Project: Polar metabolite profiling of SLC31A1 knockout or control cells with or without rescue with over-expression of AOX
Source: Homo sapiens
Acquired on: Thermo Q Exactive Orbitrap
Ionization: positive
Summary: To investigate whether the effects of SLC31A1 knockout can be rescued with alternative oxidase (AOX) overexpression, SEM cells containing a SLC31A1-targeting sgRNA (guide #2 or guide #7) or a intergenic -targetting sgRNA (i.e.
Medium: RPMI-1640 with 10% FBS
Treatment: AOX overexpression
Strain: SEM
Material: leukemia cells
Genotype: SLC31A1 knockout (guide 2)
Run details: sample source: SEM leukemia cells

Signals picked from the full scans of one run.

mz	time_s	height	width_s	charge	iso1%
171.149	27	9.0e5	45	-	-
904.586	91	3.4e6	10	1	51
790.554	91	2.4e6	7	1	48
902.389	91	1.2e6	7	1	62
627.530	91	1.0e6	7	1	45
902.570	91	9.9e5	9	1	50
838.550	91	8.3e5	9	1	49
836.535	91	8.1e5	9	1	54
788.539	91	5.8e5	10	1	50
887.558	91	5.7e5	9	1	49
762.521	91	5.5e5	7	1	43
885.361	91	5.3e5	7	1	33
812.539	91	5.2e5	9	1	47
840.565	91	5.0e5	10	1	55
814.556	91	4.3e5	9	1	47
663.451	92	6.6e5	10	-	-
680.473	92	6.6e5	12	1	45
654.329	92	5.6e5	10	1	39
674.280	92	4.9e5	9	1	37
776.549	92	4.3e5	10	1	54
768.545	94	4.1e6	32	1	49
391.283	94	3.8e6	13	1	27
724.523	94	2.4e6	13	1	43
752.550	94	2.2e6	41	1	48
766.530	94	2.2e6	13	1	40
750.533	94	1.3e6	13	1	40
474.008	94	1.2e6	12	1	17
149.023	94	1.1e6	16	1	10
87.399	94	9.2e5	6	1	8
856.576	94	7.8e5	13	1	48
858.592	94	7.4e5	13	1	59
794.561	94	7.2e5	22	1	40
860.608	94	7.0e5	16	1	49
740.519	94	6.2e5	15	1	31
538.520	94	6.0e5	7	1	42
442.036	94	6.0e5	9	1	24
830.565	94	5.8e5	13	1	50
748.517	94	5.5e5	9	1	45
854.561	94	4.0e5	13	1	64
778.566	94	3.8e5	50	1	48
742.533	94	3.7e5	15	1	47
806.564	95	3.0e6	15	1	47
744.550	95	1.6e6	35	1	51
399.249	95	8.1e5	15	1	15
796.577	95	5.7e5	30	1	53
89.842	95	5.2e5	15	-	-
818.601	95	5.0e5	13	1	57
190.050	95	3.7e5	13	-	-
808.580	97	1.1e7	15	1	49
834.596	97	3.9e6	16	1	51
434.311	97	3.5e6	10	1	23
832.581	97	3.4e6	13	1	49
836.606	97	2.9e6	22	1	52
768.582	97	2.9e6	18	1	51
338.341	97	7.9e5	12	1	24
312.325	97	5.5e5	10	-	-
700.566	97	5.1e5	13	1	53
798.592	97	4.9e5	24	1	50
81.505	97	4.2e5	7	-	-
690.535	97	4.2e5	18	1	55
336.325	97	3.8e5	9	-	-
786.594	98	2.7e7	28	1	50
732.549	98	1.8e7	19	1	48
393.285	98	1.7e7	10	1	22
810.595	98	1.2e7	21	1	49
758.561	98	1.2e7	18	1	50
149.060	98	1.1e7	9	1	14
376.258	98	8.6e6	10	1	21
782.562	98	8.2e6	16	1	49
784.577	98	6.7e6	18	1	47
315.122	98	3.9e6	10	1	18
706.532	98	3.7e6	19	1	44
332.148	98	3.7e6	10	1	21
794.599	98	2.9e6	19	1	57
796.614	98	2.8e6	34	1	50
163.075	98	2.8e6	12	1	10
730.534	98	2.3e6	13	1	40
772.577	98	1.9e6	22	1	44
84.508	98	1.8e6	24	-	-
744.586	98	1.5e6	30	1	44
87.399	98	1.3e6	25	1	6
766.566	98	1.2e6	15	1	58
756.545	98	1.2e6	15	1	47
792.584	98	1.1e6	15	1	57
343.153	98	1.1e6	10	1	21
704.518	98	1.1e6	15	1	39
780.546	98	1.1e6	13	1	46
718.533	98	9.4e5	27	1	41
352.159	98	9.3e5	10	1	18
81.394	98	9.1e5	18	-	-
84.620	98	8.8e5	30	-	-
770.558	98	8.0e5	38	1	35
360.180	98	7.3e5	10	1	18
820.616	98	6.9e5	15	1	43
87.511	98	6.5e5	28	-	-
118.065	98	6.3e5	27	-	-
84.284	98	5.8e5	16	-	-
90.066	98	5.7e5	15	-	-
822.631	98	5.6e5	35	1	45
692.552	98	5.4e5	30	1	53
